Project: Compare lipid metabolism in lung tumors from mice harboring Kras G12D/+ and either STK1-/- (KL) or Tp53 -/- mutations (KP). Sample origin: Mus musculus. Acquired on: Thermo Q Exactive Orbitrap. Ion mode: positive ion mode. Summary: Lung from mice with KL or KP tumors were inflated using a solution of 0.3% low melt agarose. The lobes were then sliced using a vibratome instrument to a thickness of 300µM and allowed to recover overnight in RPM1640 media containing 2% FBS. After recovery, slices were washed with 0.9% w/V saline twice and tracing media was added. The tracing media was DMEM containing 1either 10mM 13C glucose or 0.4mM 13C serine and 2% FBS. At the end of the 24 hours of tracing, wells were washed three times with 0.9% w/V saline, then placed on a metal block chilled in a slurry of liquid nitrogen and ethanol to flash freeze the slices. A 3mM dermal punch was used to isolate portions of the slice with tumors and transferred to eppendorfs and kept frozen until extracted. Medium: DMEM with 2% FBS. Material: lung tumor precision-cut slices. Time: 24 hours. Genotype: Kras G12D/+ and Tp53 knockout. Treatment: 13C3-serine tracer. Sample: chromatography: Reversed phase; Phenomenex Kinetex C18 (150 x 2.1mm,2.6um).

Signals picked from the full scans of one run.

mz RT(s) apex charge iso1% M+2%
783.637 740 1.5e7 1 55 -
1594.178 740 7.6e6 1 119 -
870.754 741 2.6e7 1 60 17
752.559 741 5.0e7 1 52 15
803.631 741 3.8e7 1 50 15
834.600 742 2.4e8 1 57 -
770.605 742 2.7e7 1 59 13
795.627 742 2.2e7 1 60 24
1546.175 742 1.3e7 1 81 51
900.801 742 1.1e7 1 63 22
792.553 743 1.9e8 1 53 23
812.654 743 4.8e7 1 63 20
762.543 744 8.4e6 1 57 -
1620.194 744 1.6e7 1 104 58
1545.166 744 8.9e6 - - -
810.600 745 7.1e8 1 50 14
748.584 745 7.9e7 1 42 11
1596.193 745 3.2e7 1 90 47
1572.192 746 2.3e7 1 93 50
1578.145 746 1.3e7 1 98 58
1528.168 746 3.8e7 1 100 50
1554.143 746 1.6e7 1 109 71
721.582 746 1.4e7 - - -
786.600 747 8.8e8 1 48 13
768.553 747 4.3e8 1 50 18
1504.167 747 7.1e7 1 89 49
809.653 747 6.1e7 - - -
1536.097 747 1.4e7 1 97 71
1478.153 747 7.8e6 1 92 -
718.574 747 1.3e9 1 46 -
1436.142 747 6.2e7 1 86 -
1486.120 747 2.2e7 1 94 47
1512.096 748 1.1e7 1 104 58
1452.136 748 1.1e7 1 94 -
1462.120 748 1.1e7 1 81 61
744.553 749 1.9e8 1 47 15
738.543 749 1.6e7 1 48 -
1507.182 750 1.7e7 1 47 13
676.527 750 4.8e7 1 39 8
1438.153 750 4.3e7 1 70 54
720.589 752 7.4e8 1 41 10
1454.147 752 8.6e6 1 73 30
836.616 752 6.3e7 1 49 15
794.569 752 4.8e7 1 55 23
740.557 752 8.2e6 1 42 -
774.600 753 4.4e7 1 49 12
550.628 753 2.0e7 1 40 10
779.631 754 7.3e7 1 44 11
737.585 754 1.7e7 1 39 10
732.553 754 1.8e7 - - -
744.590 755 1.6e8 1 47 -
829.647 755 2.3e7 1 53 16
702.543 756 4.7e8 1 43 9
1404.079 756 1.8e7 1 86 42
846.754 757 1.2e8 1 56 15
1454.095 757 9.1e6 1 84 -
706.539 759 1.8e7 1 41 13
608.524 759 9.1e6 1 39 10
746.605 759 2.6e8 1 46 12
812.616 760 2.0e8 1 52 14
663.453 760 1.7e8 1 46 10
704.558 760 9.8e7 1 44 10
818.605 760 4.1e7 1 49 -
680.480 760 1.5e7 1 57 15
862.631 760 1.0e7 1 59 -
770.569 760 5.4e7 1 57 22
759.637 761 1.1e8 1 49 16
776.558 761 1.8e8 1 48 14
796.621 761 1.1e8 1 48 13
755.578 761 2.3e7 1 30 -
682.540 762 3.1e7 1 44 12
548.540 762 1.3e7 1 44 18
566.550 762 1.3e7 1 44 10
720.554 763 1.5e7 1 45 13
762.600 764 8.5e8 1 46 12
794.605 764 1.0e8 1 48 -
784.583 764 1.1e7 1 39 -
1524.194 765 2.6e7 1 92 43
794.708 765 2.6e7 1 44 -
820.621 765 2.5e7 1 52 -
1514.151 765 1.4e7 1 109 52
752.559 766 3.9e8 1 48 -
1504.110 766 1.1e7 1 107 64
800.615 766 9.9e6 1 55 -
778.574 767 4.9e7 1 52 13
558.509 767 3.6e7 1 33 7
770.605 767 3.4e7 1 47 -
658.540 767 2.4e7 1 45 11
732.590 767 1.7e7 1 46 -
523.472 768 8.5e7 1 39 7
728.559 768 6.1e7 1 44 7
822.637 769 1.9e7 1 52 13
785.653 769 1.1e8 1 53 13
634.540 770 2.0e7 1 42 10
754.574 770 1.1e8 1 47 13
788.616 771 6.6e8 1 49 13
772.621 771 4.1e7 1 47 12
730.575 771 1.5e7 1 49 -
605.550 771 8.0e6 1 43 12
746.569 771 2.8e8 1 47 15
1492.130 771 7.7e6 1 92 61
1576.225 772 1.4e7 1 107 57
838.631 773 8.1e7 1 57 15
796.585 773 7.1e7 1 55 25
808.666 773 1.4e7 1 61 34
1599.277 773 1.1e7 1 107 54
811.668 775 1.1e9 1 54 18
761.653 776 1.6e7 1 59 30
833.650 776 1.3e7 1 51 18
549.487 778 5.9e7 1 38 7
584.525 778 4.8e7 1 37 8
831.694 779 2.3e7 1 48 14
828.691 780 9.5e6 1 59 22
658.540 781 9.5e7 1 45 8
773.653 781 1.7e7 1 46 18
787.669 781 1.6e7 1 50 27
641.514 781 9.6e6 1 48 9
772.585 782 1.8e7 1 51 18
920.770 782 3.0e8 1 62 21
814.631 782 1.5e8 1 50 14
970.785 783 4.7e7 1 65 25
923.779 784 1.3e7 1 18 -
776.616 784 9.9e6 - - -
837.684 785 2.1e7 1 57 18
798.637 785 1.0e7 1 53 -
634.540 786 1.2e8 1 43 9
870.754 786 4.3e7 1 64 -
617.514 786 2.6e7 1 45 10
599.503 786 1.5e7 1 43 7
822.600 786 1.1e7 1 57 18
928.832 786 1.1e7 1 63 22
925.725 786 8.6e6 1 64 23
639.495 786 7.6e6 1 45 8
704.559 787 1.6e7 1 44 10
746.605 787 8.9e7 1 45 9
864.647 787 1.8e7 1 55 22
790.559 787 8.2e6 1 48 -
790.692 788 8.2e6 1 55 18
610.540 789 2.0e8 1 41 8
644.597 789 4.8e7 1 50 10
626.587 789 3.5e7 1 41 10
684.556 789 2.7e7 1 44 11
822.637 789 1.1e7 1 50 -
575.503 789 9.5e7 1 40 8
615.495 789 1.2e7 1 41 6
593.514 789 7.6e6 1 43 11
799.669 790 4.6e7 1 51 -
748.621 791 5.6e7 1 44 11
840.647 791 2.8e7 1 50 14
816.694 792 3.0e7 - - -
926.816 792 1.4e7 1 63 -
802.632 792 9.8e6 1 54 13
565.566 792 1.7e7 1 36 9
730.574 793 9.6e7 1 43 10
780.590 794 5.6e7 1 49 -
660.556 794 4.4e7 1 42 10
772.621 794 1.7e7 1 51 -
825.684 794 8.8e6 1 59 18
824.652 795 3.4e7 1 51 15
690.618 795 2.7e7 1 49 13
643.529 795 7.9e6 1 38 10
664.623 795 8.1e6 1 54 14
603.571 796 1.3e7 1 41 9
568.534 796 1.4e7 1 37 7
848.615 796 1.3e7 1 53 17
784.666 797 4.8e7 1 60 34
636.556 797 4.8e7 1 44 10
890.663 797 1.8e7 1 61 18
766.655 797 1.3e7 1 56 32
732.590 798 2.2e7 1 44 12
601.519 798 1.5e7 1 44 9
804.590 799 1.4e7 1 51 -
774.637 799 2.2e7 1 48 15
782.606 799 1.3e7 1 54 16
787.668 800 5.7e8 1 53 20
809.650 800 9.2e6 1 50 -
792.670 801 1.2e7 1 60 31
810.682 801 4.7e7 1 54 25
771.637 802 8.2e6 1 47 -
1600.345 802 9.5e6 1 108 74
813.684 803 1.6e9 1 54 19
822.739 803 3.1e7 1 49 14
1626.361 803 2.8e7 1 107 67
576.571 803 9.0e6 1 45 15
594.581 803 7.5e6 1 51 16
835.665 805 2.7e7 1 55 18
790.632 806 2.2e7 1 54 14
866.663 808 2.1e7 1 53 17
627.641 808 2.0e7 1 39 10
609.631 808 1.7e7 1 42 9
586.540 810 2.5e8 1 39 7
591.495 810 1.9e7 1 45 -
551.503 811 4.3e8 1 39 7
896.770 811 2.6e8 1 64 20
569.514 811 1.8e7 1 38 -
817.650 811 1.6e7 - - -
901.725 811 9.2e6 1 56 25
800.653 811 7.8e6 1 57 18
774.600 812 8.2e6 1 47 17
816.647 812 3.2e7 - - -
824.652 812 9.9e6 - - -
836.697 812 9.8e6 1 64 27
786.682 813 9.1e6 1 73 85
602.587 814 2.4e7 1 42 9
620.597 815 2.8e7 1 42 9
830.707 816 2.1e7 1 56 19
839.699 816 1.7e8 1 59 18
833.710 816 7.9e6 - - -
851.788 817 1.1e8 1 29 -
900.801 817 2.9e7 1 64 20
812.697 817 1.3e7 - - -
858.753 817 1.1e7 1 64 19
874.652 817 9.6e6 1 64 20
800.616 817 7.6e6 1 45 18
642.545 817 4.4e7 1 43 5
625.519 818 1.1e7 1 47 -
798.681 819 1.0e7 1 54 36
612.556 819 7.6e7 1 42 8
789.684 819 6.7e7 1 68 48
646.613 820 2.4e8 1 48 14
628.602 820 1.8e8 1 49 -
577.519 820 7.3e7 1 42 8
668.595 820 1.6e7 1 46 13
630.609 822 2.4e7 1 18 -
850.785 822 1.8e8 - - -
842.663 822 3.2e7 1 54 14
815.699 823 2.3e8 1 68 45
801.684 823 1.3e8 - - -
803.691 823 2.3e7 - - -
802.687 824 6.6e7 - - -
824.616 824 8.3e6 - - -
618.545 825 6.3e7 1 43 7
601.519 825 3.0e7 1 41 -
686.571 825 2.3e7 1 50 10
644.561 827 9.3e7 1 44 10
627.534 827 2.6e7 1 45 10
649.516 827 8.1e6 1 41 7
946.785 827 9.7e7 1 70 -
827.699 827 2.3e7 1 52 17
655.602 827 2.2e7 1 43 8
666.639 827 2.1e7 1 47 10
850.632 827 1.5e7 1 53 -
866.663 827 9.3e6 1 57 -
996.801 827 7.7e6 1 69 29
948.792 829 2.3e7 - - -
892.678 830 1.8e7 1 55 18
826.632 830 7.6e6 - - -
662.571 832 5.4e7 1 44 10
645.545 832 1.0e7 1 44 11
740.676 833 1.9e7 1 47 15
620.561 834 4.1e7 1 45 9
875.779 834 9.3e6 1 17 -
868.679 834 2.8e7 1 52 16
603.534 835 4.4e7 1 42 8
872.770 835 2.3e8 1 62 19
924.801 835 6.0e7 1 64 24
638.572 835 5.5e7 1 46 9
877.725 835 1.0e7 - - -
834.754 836 2.1e7 1 51 -
796.739 838 6.8e7 1 56 -
648.629 838 5.6e7 - - -
649.632 838 3.9e7 - - -
650.635 838 2.8e7 1 33 5
596.561 838 1.5e7 1 38 -
634.613 838 8.0e6 1 50 11
579.534 838 7.8e6 1 38 9
593.598 840 1.1e7 1 41 10
834.679 841 1.7e7 1 61 33
812.697 842 1.9e8 1 62 34
794.687 842 6.0e7 1 60 29
798.745 842 1.0e7 - - -
646.577 843 1.6e7 1 42 10
632.634 843 9.8e6 1 52 27
918.694 843 1.4e7 1 58 18
803.701 843 1.1e7 1 72 45
716.633 843 1.0e7 - - -
631.603 844 1.6e7 1 41 10
838.712 845 1.6e7 1 60 24
894.693 846 7.7e6 1 63 -
815.700 847 1.3e9 1 56 22
837.681 847 3.1e7 1 52 20
1630.392 847 2.0e7 1 115 74
841.714 850 1.7e8 1 56 18
622.613 852 9.0e7 1 49 22
604.602 852 8.4e7 1 50 21
555.534 854 1.9e7 1 37 7
655.672 855 3.3e7 1 44 9
637.662 855 2.6e7 1 43 9
648.629 857 3.6e8 1 50 15
630.618 857 2.8e8 1 49 15
670.610 857 2.1e7 1 52 15
1296.250 857 1.1e7 1 90 52
813.684 859 1.4e7 1 52 -
802.632 860 9.0e6 1 48 18
922.785 860 8.7e7 1 65 -
814.713 860 3.2e7 - - -
928.832 860 2.1e7 1 65 -
844.678 860 2.0e7 1 51 -
878.816 861 1.1e8 1 59 19
666.618 861 3.3e7 1 48 12
816.718 861 2.0e7 1 46 12
908.806 861 1.1e7 - - -
614.571 861 4.3e7 1 40 8
579.534 862 5.9e7 1 42 7
766.691 862 2.5e7 1 53 15
884.770 863 9.8e6 - - -
577.517 864 8.0e6 1 37 -
537.524 865 5.1e7 1 38 7
555.534 865 3.6e7 1 41 8
572.561 865 2.9e7 1 39 8
840.707 865 2.7e7 - - -
817.715 870 1.3e8 1 73 60
674.644 870 4.8e7 1 50 14
656.633 870 3.3e7 1 45 13
972.801 870 1.2e7 - - -
670.577 870 8.0e6 1 40 -
624.629 871 3.5e7 - - -
626.635 871 3.2e7 1 35 7
625.632 871 3.0e7 - - -
918.694 871 8.5e6 1 58 -
640.587 872 2.4e7 1 41 9
973.804 872 8.1e6 - - -
605.550 873 1.9e7 1 44 9
852.647 873 2.6e7 1 60 20
668.655 874 2.5e7 1 43 13
598.577 875 1.3e7 1 40 8
581.550 875 1.0e7 1 40 9
843.729 876 1.4e7 1 72 51
563.539 876 9.9e6 1 40 8
829.715 876 3.9e7 1 53 18
650.644 878 1.1e8 - - -
651.647 878 7.3e7 - - -
652.651 878 5.4e7 1 36 7
828.647 878 7.9e6 1 44 20
636.628 879 3.7e7 1 45 16
618.618 879 2.8e7 1 51 18
894.694 880 2.8e7 1 57 -
646.577 880 1.0e7 - - -
672.592 880 1.0e7 1 46 -
952.832 881 2.4e7 1 62 -
870.694 884 3.0e7 1 52 15
926.816 884 2.3e7 1 63 -
856.775 884 1.7e7 1 60 20
920.709 884 1.2e7 1 67 18
827.709 888 1.7e7 1 57 -
896.712 888 1.2e7 1 63 -
823.757 888 3.9e8 - - -
876.801 888 1.1e8 1 63 -
873.773 888 2.5e7 1 29 -
860.769 888 1.1e7 1 53 18
549.487 888 9.8e6 - - -
822.754 892 6.8e8 - - -
824.760 892 1.2e8 1 19 4
677.663 892 8.3e6 - - -
676.660 892 9.9e6 - - -
840.728 893 7.0e7 1 64 24
862.710 893 1.6e7 1 54 30
816.707 894 3.6e7 - - -
951.820 895 8.5e6 - - -
901.724 898 2.8e7 1 62 21
950.816 898 1.3e7 - - -
924.791 898 7.9e6 - - -
900.800 899 8.8e7 1 69 23
899.783 899 3.8e7 - - -
1440.990 900 9.1e6 1 93 42
638.644 901 7.6e6 1 57 52
896.770 902 8.0e8 1 64 22
843.731 904 2.0e8 1 57 20
866.723 904 1.6e7 1 65 19
792.707 905 4.9e7 1 52 16
1300.281 910 1.4e7 1 98 76
1322.263 910 7.9e6 1 108 80
650.644 910 4.9e8 1 53 26
632.634 910 4.0e8 1 54 27
672.626 910 1.7e7 1 53 26
676.660 914 6.5e7 1 53 15
658.649 914 4.6e7 1 48 13
846.694 915 1.9e7 1 54 -
830.663 916 2.0e7 1 58 21
599.503 916 1.8e7 1 44 10
1449.980 916 1.2e7 1 91 43
1467.006 917 1.8e7 1 84 40
869.744 919 8.2e6 - - -
842.723 924 3.5e7 - - -
607.566 924 1.0e7 1 44 -
916.738 924 2.8e7 1 65 21
872.711 925 2.3e7 1 56 -
876.801 926 1.7e8 1 62 20
882.790 926 3.8e7 1 60 -
906.839 926 1.0e7 - - -
583.566 927 1.1e7 1 40 8
565.555 928 1.4e7 1 37 8
600.592 928 1.1e7 1 39 11
905.835 930 3.2e7 - - -
942.754 930 1.5e7 1 69 21
785.738 932 1.0e7 1 50 15
654.666 934 1.5e8 1 37 8
652.660 934 1.4e8 - - -
653.663 934 1.3e8 - - -
845.748 934 7.6e6 - - -
